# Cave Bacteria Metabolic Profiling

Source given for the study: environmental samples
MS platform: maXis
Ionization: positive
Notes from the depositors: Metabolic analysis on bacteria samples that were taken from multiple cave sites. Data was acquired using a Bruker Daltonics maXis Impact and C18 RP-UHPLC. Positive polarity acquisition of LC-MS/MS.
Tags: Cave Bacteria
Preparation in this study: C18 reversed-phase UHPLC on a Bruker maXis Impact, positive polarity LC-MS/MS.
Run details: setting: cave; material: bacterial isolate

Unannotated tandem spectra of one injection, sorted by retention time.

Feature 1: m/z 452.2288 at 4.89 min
{"peakList": {"97.9915": 21,"126.0570": 25,"138.0556": 38,"158.0121": 26,"165.0402": 26,"175.0475": 34,"194.0108": 27,"198.1807": 35,"200.0254": 39,"200.0565": 53,"212.0276": 33,"227.0302": 22,"238.1758": 43,"240.0488": 100,"241.0585": 24,"315.0528": 59,"321.2124": 25,"333.0610": 29,"341.2373": 22,"393.2312": 25,"437.2239": 85,"438.2145": 23}}

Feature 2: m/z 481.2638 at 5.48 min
{"peakList": {"78.0456": 14,"176.1049": 11,"184.0265": 11,"194.9984": 11,"201.2487": 10,"220.8571": 11,"221.0757": 12,"242.2890": 16,"267.0939": 16,"268.0378": 11,"273.0467": 13,"283.7255": 13,"299.8971": 11,"317.1644": 15,"323.2048": 11,"323.2316": 13,"332.2285": 11,"356.9581": 11,"385.1262": 19,"438.1644": 13,"460.1335": 11,"481.2618": 100}}

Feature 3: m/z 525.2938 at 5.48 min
{"peakList": {"89.0577": 11,"140.0058": 12,"171.0787": 12,"178.0677": 14,"183.0517": 11,"184.0608": 12,"184.1101": 11,"221.0196": 10,"261.0642": 11,"277.1381": 14,"311.1960": 11,"342.9953": 11,"343.1315": 11,"349.1504": 11,"358.0593": 11,"395.1851": 11,"437.1290": 16,"459.1305": 11,"465.1299": 12,"499.3336": 12,"519.3179": 11,"525.2908": 100}}

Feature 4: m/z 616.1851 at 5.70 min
{"peakList": {"61.9757": 12,"121.0665": 12,"147.0016": 12,"147.1197": 12,"199.9711": 12,"265.9565": 12,"308.1884": 12,"317.1865": 12,"319.1935": 12,"321.2179": 17,"335.1728": 19,"337.2123": 20,"338.2035": 15,"339.2224": 22,"357.2373": 19,"358.1167": 12,"465.2613": 13,"508.0250": 12,"557.1678": 38,"613.3400": 21,"614.1890": 12,"616.1794": 100}}

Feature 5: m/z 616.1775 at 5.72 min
{"peakList": {"129.1049": 21,"136.0802": 14,"183.1218": 14,"240.1588": 13,"297.1329": 13,"308.1462": 13,"320.1312": 17,"320.2113": 14,"321.2068": 42,"322.2233": 15,"335.1562": 22,"335.1819": 15,"337.2007": 27,"339.2238": 31,"475.1208": 16,"532.0245": 14,"553.0529": 14,"557.1649": 39,"558.1641": 16,"613.3146": 22,"613.3491": 14,"616.1776": 100}}

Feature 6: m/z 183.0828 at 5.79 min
{"peakList": {"64.9397": 5,"77.0407": 22,"96.9365": 6,"97.9731": 15,"101.9552": 6,"102.9471": 6,"105.0350": 100,"106.0375": 25,"112.0736": 5,"115.0561": 5,"116.9673": 5,"121.0511": 6,"121.0773": 5,"129.0343": 7,"129.0591": 6,"131.9795": 6,"136.1011": 8,"138.0335": 6,"147.0370": 12,"152.0676": 6,"154.0763": 5,"166.0575": 5}}

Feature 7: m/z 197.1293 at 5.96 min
{"peakList": {"81.0668": 26,"92.9736": 26,"95.0900": 39,"105.0696": 29,"109.9915": 32,"114.1309": 32,"116.0625": 24,"116.1462": 100,"119.9557": 28,"121.0368": 28,"128.9891": 28,"138.0349": 26,"146.0318": 27,"146.9653": 26,"146.9942": 25,"147.0738": 26,"149.1105": 28,"153.0695": 45,"154.0728": 57,"167.0323": 26,"169.1472": 30,"176.9689": 27}}

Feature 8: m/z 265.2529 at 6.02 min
{"peakList": {"85.9508": 18,"96.0285": 23,"98.9766": 19,"100.1090": 30,"107.0943": 26,"121.1078": 22,"131.0922": 18,"136.0546": 17,"140.0529": 17,"148.9746": 20,"149.0959": 17,"160.0572": 18,"166.0830": 19,"167.0611": 19,"168.0639": 19,"181.1259": 20,"184.2106": 23,"185.0751": 28,"186.2224": 100,"187.9792": 17,"215.1024": 19,"232.2587": 18}}

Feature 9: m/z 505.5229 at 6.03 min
{"peakList": {"60.9067": 3,"119.0885": 8,"124.0923": 4,"129.8597": 4,"157.0985": 5,"200.2413": 11,"203.0663": 3,"204.1441": 3,"235.0237": 4,"238.9773": 3,"239.0511": 3,"241.1393": 4,"249.9728": 3,"270.3177": 100,"271.3216": 20,"272.3230": 7,"291.9203": 4,"296.1161": 3,"317.2002": 4,"320.9106": 4,"374.8355": 4,"450.0784": 3}}

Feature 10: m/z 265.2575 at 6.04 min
{"peakList": {"93.0733": 12,"100.1134": 11,"105.0716": 12,"120.0906": 11,"120.9788": 18,"140.0533": 16,"148.9455": 14,"150.0562": 17,"157.1060": 13,"159.0604": 13,"167.0617": 36,"168.0610": 16,"170.0229": 11,"183.1111": 16,"184.2060": 25,"185.0744": 33,"185.1150": 17,"185.9896": 15,"186.2225": 100,"229.0949": 12,"235.0420": 13,"263.2466": 11}}

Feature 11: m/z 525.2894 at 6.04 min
{"peakList": {"64.9813": 12,"112.9928": 9,"120.0841": 9,"138.0232": 9,"141.0003": 8,"166.0420": 9,"217.9836": 12,"230.2064": 9,"262.0675": 9,"266.1345": 8,"267.1830": 9,"278.9946": 9,"294.2036": 9,"331.0886": 10,"358.1501": 10,"373.2324": 10,"393.1295": 8,"405.2182": 9,"407.1451": 9,"434.8012": 8,"521.4134": 10,"525.2902": 100}}

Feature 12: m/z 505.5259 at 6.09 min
{"peakList": {"119.0909": 3,"182.9365": 3,"186.2246": 3,"200.2339": 12,"203.0581": 3,"211.9194": 3,"223.1887": 3,"237.2477": 4,"270.3173": 100,"271.3231": 24,"272.3259": 4,"283.0035": 4,"289.0242": 5,"295.0434": 4,"320.0250": 3,"321.2159": 4,"360.2716": 4,"375.1555": 3,"387.1544": 4,"412.2165": 4,"460.9608": 3,"462.1437": 3}}
